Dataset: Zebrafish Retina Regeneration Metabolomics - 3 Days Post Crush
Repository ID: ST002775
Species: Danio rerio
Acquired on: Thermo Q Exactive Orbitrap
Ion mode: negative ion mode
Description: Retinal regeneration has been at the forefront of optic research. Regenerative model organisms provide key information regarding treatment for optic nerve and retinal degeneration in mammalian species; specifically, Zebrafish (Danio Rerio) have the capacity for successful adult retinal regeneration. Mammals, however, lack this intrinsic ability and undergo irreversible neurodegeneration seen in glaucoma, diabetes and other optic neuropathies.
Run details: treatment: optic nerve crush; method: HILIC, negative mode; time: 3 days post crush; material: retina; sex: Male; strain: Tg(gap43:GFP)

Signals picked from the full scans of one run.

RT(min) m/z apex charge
5.30 290.946 8.0e5 1
5.30 235.954 6.3e5 -
5.30 236.971 6.2e5 -
5.30 210.932 5.2e5 -
5.30 118.926 4.7e5 -
5.30 236.005 4.3e5 -
5.30 171.946 4.2e5 -
5.30 99.925 3.6e5 -
5.30 286.913 3.5e5 -
5.30 146.982 3.4e5 -
5.30 208.986 2.9e5 -
5.30 192.911 2.5e5 -
5.30 313.052 2.4e5 -
5.30 114.935 2.4e5 -
5.30 226.012 2.1e5 -
5.30 389.039 2.1e5 -
5.30 283.042 2.0e5 -
5.30 338.019 1.7e5 -
5.30 153.060 1.6e5 -
5.30 260.058 1.6e5 -
5.30 350.861 1.5e5 -
5.30 308.956 1.4e5 -
5.30 236.953 1.3e5 -
5.30 294.997 1.3e5 -
5.30 288.910 1.3e5 -
5.30 161.009 1.3e5 -
5.30 290.894 1.2e5 -
5.31 129.018 2.1e6 1
5.31 117.928 2.0e6 1
5.31 208.934 1.3e6 -
5.31 148.043 1.1e6 1
5.31 312.893 8.6e5 -
5.31 114.933 8.4e5 -
5.31 195.906 6.4e5 1
5.31 310.892 5.3e5 -
5.31 159.939 5.2e5 1
5.31 134.894 4.7e5 -
5.31 146.965 3.8e5 -
5.31 314.895 3.0e5 -
5.31 156.944 2.2e5 -
5.31 136.891 1.6e5 -
5.31 209.934 1.6e5 -
5.31 160.937 1.6e5 -
5.33 234.976 1.6e6 -
5.33 129.055 8.0e5 -
5.33 215.010 6.9e5 -
5.33 204.965 5.5e5 -
5.33 306.894 4.9e5 -
5.33 309.893 4.8e5 -
5.33 205.963 3.6e5 -
5.33 311.893 3.2e5 -
5.33 148.990 3.0e5 -
5.33 308.892 2.8e5 -
5.33 98.024 2.0e5 -
5.33 228.942 1.9e5 -
5.33 340.968 1.8e5 -
5.33 273.884 1.5e5 -
5.33 240.871 1.2e5 -
5.33 187.007 1.2e5 -
5.35 171.027 2.3e6 -
5.35 235.974 1.4e6 1
5.35 217.003 1.4e6 -
5.35 75.008 1.1e6 -
5.35 217.012 1.1e6 -
5.35 174.002 5.5e5 -
5.35 245.044 3.6e5 -
5.35 147.946 3.2e5 -
5.35 272.063 2.9e5 -
5.35 137.024 2.9e5 -
5.35 263.990 2.5e5 -
5.35 337.045 2.3e5 -
5.35 167.001 2.3e5 -
5.35 131.070 2.2e5 -
5.35 170.091 1.8e5 -
5.35 149.944 1.3e5 -
5.35 116.933 1.1e5 -
5.37 299.099 1.6e6 -
5.37 115.039 1.6e6 -
5.37 218.015 1.6e6 -
5.37 219.010 1.6e6 -
5.37 209.067 9.1e5 -
5.37 127.000 5.2e5 -
5.37 208.950 4.1e5 -
5.38 263.098 3.0e5 -
5.38 278.044 2.8e5 -
5.40 382.956 1.6e6 1
5.40 172.985 1.1e6 -
5.40 480.933 8.0e5 1
5.40 234.085 5.6e5 -
5.40 130.087 3.8e5 -
5.40 578.911 3.4e5 -
5.40 676.888 2.3e5 -
5.40 368.941 1.6e5 -
5.40 314.981 1.3e5 -
5.40 219.007 1.0e5 -
5.42 436.907 1.9e6 1
5.42 284.979 1.4e6 1
5.42 115.039 1.4e6 -
5.42 744.855 1.1e6 1
5.42 97.976 8.9e5 -
